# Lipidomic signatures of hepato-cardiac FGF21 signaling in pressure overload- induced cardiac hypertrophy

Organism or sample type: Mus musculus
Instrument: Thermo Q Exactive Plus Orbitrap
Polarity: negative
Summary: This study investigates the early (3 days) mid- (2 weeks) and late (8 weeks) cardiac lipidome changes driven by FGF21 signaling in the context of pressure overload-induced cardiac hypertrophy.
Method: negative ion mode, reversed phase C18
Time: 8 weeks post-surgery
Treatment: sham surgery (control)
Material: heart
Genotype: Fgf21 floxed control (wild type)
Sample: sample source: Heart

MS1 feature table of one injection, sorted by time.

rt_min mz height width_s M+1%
11.42 649.4549 3.5e5 10 48
11.43 178.8577 1.3e5 7 -
11.44 244.9035 6.3e4 8 -
11.47 230.9880 6.6e4 7 -
11.49 159.8837 3.1e5 212 -
11.49 178.8577 1.6e5 6 -
11.49 376.8362 1.1e5 87 -
11.49 348.8412 6.2e4 88 -
11.55 189.8880 3.1e5 213 -
11.59 218.8772 1.1e5 6 -
11.59 481.0129 5.8e4 20 -
11.60 245.9033 7.3e4 79 -
11.63 752.5607 2.9e5 12 54
11.63 800.6270 1.7e5 11 59
11.63 366.8073 7.1e4 50 -
11.64 178.8577 1.3e5 6 -
11.64 653.5484 1.2e5 11 48
11.67 805.6453 2.5e5 14 39
11.67 806.5718 1.4e5 12 48
11.67 210.8479 7.4e4 37 -
11.69 341.8847 1.4e5 42 -
11.69 812.5821 7.0e4 15 -
11.69 413.0059 6.1e4 72 -
11.71 206.9719 9.3e4 90 -
11.71 176.8583 7.6e4 23 -
11.71 714.5456 7.6e4 13 57
11.72 200.8504 1.7e5 115 -
11.72 218.8772 1.4e5 7 -
11.73 890.6292 6.8e4 15 -
11.74 893.4855 7.0e4 12 -
11.76 178.8577 1.3e5 8 -
11.76 210.8478 8.6e4 6 -
11.77 172.8886 9.1e4 32 -
11.77 884.6402 7.5e4 20 -
11.77 375.8385 5.8e4 54 -
11.78 746.6148 5.8e4 20 -
11.85 158.8919 3.8e5 217 -
11.86 183.9162 2.1e5 122 -
11.86 227.9066 1.7e5 119 -
11.86 221.8782 1.4e5 203 -
11.88 764.5607 1.8e5 11 47
11.89 176.8583 6.9e4 6 -
11.90 274.8960 9.1e4 116 -
11.93 217.8533 6.2e4 110 -
11.97 778.5769 1.2e5 28 -
11.98 219.8780 2.4e5 216 -
11.98 795.5749 2.0e5 12 -
11.98 218.8773 1.4e5 21 -
12.00 245.0041 5.9e4 45 -
12.01 182.9183 8.9e4 121 -
12.02 820.5874 8.6e4 18 -
12.03 820.6548 1.3e5 13 -
12.03 790.5769 6.2e4 12 56
12.03 835.6387 6.1e4 16 -
12.03 796.5783 6.0e4 12 -
12.06 834.6352 1.2e5 14 -
12.06 966.5750 7.7e4 15 -
12.08 875.6871 2.4e5 14 -
12.09 228.9049 7.1e4 61 -
12.10 178.8577 1.4e5 23 -
12.11 224.8797 1.4e5 207 -
12.11 931.6225 7.5e4 14 -
12.11 636.5578 7.2e4 10 -
12.11 757.6141 6.4e4 12 -
12.12 876.6905 1.2e5 15 -
12.12 226.9087 1.2e5 93 -
12.12 210.8479 8.1e4 31 -
12.12 857.6765 7.3e4 14 47
12.12 246.8948 6.8e4 26 -
12.13 770.5714 3.8e5 14 45
12.13 160.8850 1.9e5 216 -
12.13 757.6253 6.6e4 14 -
12.14 176.8583 7.7e4 16 -
12.16 218.8772 1.3e5 3 -
12.17 180.8894 6.9e4 206 -
12.18 802.5771 1.2e5 14 -
12.18 849.6714 1.1e5 13 60
12.18 211.8493 7.2e4 19 -
12.18 244.9035 7.0e4 4 -
12.21 176.8581 7.5e4 3 -
12.25 790.5977 5.9e4 20 -
12.27 155.8858 2.8e5 213 -
12.27 243.9056 2.3e5 116 -
12.27 175.8877 9.8e4 212 -
12.27 820.6083 8.4e4 17 49
12.27 176.8581 7.2e4 6 -
12.30 1186.7401 2.0e5 23 43
12.30 918.6609 1.4e5 19 -
12.31 184.8629 7.6e4 23 -
12.33 220.8769 2.5e5 205 -
12.33 612.5577 1.5e5 11 58
12.34 180.9724 7.3e4 27 -
12.38 195.8543 8.4e4 29 -
12.39 247.8922 1.9e5 82 -
12.39 218.8773 1.3e5 11 -
12.39 919.6643 9.0e4 15 -
12.39 300.8656 5.9e4 61 -
12.40 1185.7366 2.6e5 22 -
12.42 161.8928 3.8e5 19 -
12.42 192.8895 3.0e5 244 -
12.42 846.6236 2.3e5 30 -
12.42 892.6453 1.0e5 14 59
12.42 176.8583 7.0e4 8 -
12.44 740.5609 6.3e4 15 -
12.48 816.6136 9.9e4 14 48
12.49 847.6270 1.1e5 31 40
12.51 198.8636 2.4e5 119 -
12.51 385.0313 6.0e4 7 -
12.51 245.0040 5.8e4 25 -
12.53 230.9879 5.7e4 3 -
12.54 451.0392 7.5e4 14 -
12.54 212.9972 7.2e4 6 -
12.54 176.8582 6.8e4 8 -
12.55 230.9876 6.0e4 4 -
12.55 206.9878 5.9e4 143 -
12.55 577.0318 5.9e4 33 -
12.55 397.0311 5.9e4 42 -
12.57 306.8681 5.8e4 83 -
12.58 304.8661 1.3e5 123 -
12.58 176.8582 9.8e4 5 -
12.59 609.5580 2.1e5 15 -
12.59 950.5074 1.3e5 15 -
12.59 746.6154 1.1e5 22 -
12.59 473.2830 9.5e4 14 -
12.59 840.6225 8.7e4 16 -
12.59 968.4959 7.7e4 8 -
12.59 871.5672 6.3e4 16 -
12.60 951.5062 2.8e5 12 57
12.60 902.5020 1.9e5 13 -
12.61 178.8577 1.8e5 16 -
12.61 242.8164 6.5e4 54 -
12.62 843.5934 1.9e5 18 -
12.62 725.6420 9.6e4 13 -
12.62 241.8252 8.6e4 66 -
12.62 337.8561 8.6e4 46 -
12.62 212.9971 6.6e4 9 -
12.63 805.5859 3.4e5 14 19
12.63 243.9529 8.9e4 22 -
12.63 177.8879 6.3e4 156 -
12.64 839.6195 1.2e5 17 -
12.64 903.5052 1.2e5 12 -
12.64 210.8479 1.1e5 23 -
12.64 870.5638 1.1e5 12 -
12.64 1141.8442 9.0e4 15 -
12.64 259.9010 8.4e4 57 -
12.64 196.8781 5.8e4 187 -
12.65 178.8576 1.8e5 3 -
12.65 610.5614 7.0e4 19 -
12.65 183.8551 6.0e4 17 -
12.65 303.8665 5.9e4 40 -
12.65 661.0313 5.8e4 13 -
12.65 617.0256 5.8e4 33 -
12.66 330.8576 3.2e5 116 -
12.66 338.8581 2.6e5 117 -
12.66 202.8564 1.2e5 116 -
12.66 844.5961 1.1e5 16 43
12.66 302.8653 9.0e4 28 -
12.66 953.5093 7.0e4 12 -
12.66 249.8258 6.0e4 116 -
12.67 335.8567 2.7e5 119 -
12.67 762.6010 1.7e5 16 -
12.68 244.9038 5.8e4 11 -
12.70 178.8577 1.7e5 6 -
12.70 230.9879 7.0e4 8 -
12.71 763.6042 7.8e4 18 -
12.71 245.0040 6.1e4 8 -
12.71 156.8970 6.0e4 115 -
12.72 212.9973 6.7e4 17 -
12.76 197.8557 8.8e4 124 -
12.77 332.8560 2.2e5 118 -
12.79 247.8237 1.3e5 60 -
12.80 158.8849 3.1e5 215 -
12.84 624.5577 1.5e5 10 39
12.84 301.8663 9.3e4 54 -
12.85 298.8673 8.8e4 57 -
12.85 495.0285 5.7e4 23 -
12.86 222.8776 3.5e5 214 -
12.86 216.8532 2.0e5 121 -
12.88 177.9075 7.1e4 125 -
12.89 178.8576 1.6e5 3 -
12.91 240.9112 1.1e5 23 -
12.92 341.8847 1.4e5 26 -
12.92 366.8072 6.9e4 17 -
12.93 216.8791 2.5e5 209 -
12.95 197.8513 1.1e5 24 -
12.95 236.8414 1.0e5 22 -
12.95 421.0119 6.1e4 11 -
12.96 203.8774 8.5e4 39 -
12.96 244.8290 7.6e4 113 -
12.96 228.9050 5.7e4 42 -
12.97 792.6134 2.7e5 29 -
12.97 190.8583 1.3e5 29 -
12.97 192.8554 7.4e4 25 -
12.98 656.5840 1.1e5 8 -
12.98 206.8784 8.2e4 47 -
13.00 207.8777 2.1e5 65 -
13.00 219.8748 2.0e5 28 -
13.00 178.8577 1.5e5 5 -
13.00 245.8159 9.1e4 113 -
13.00 152.9102 7.9e4 14 -
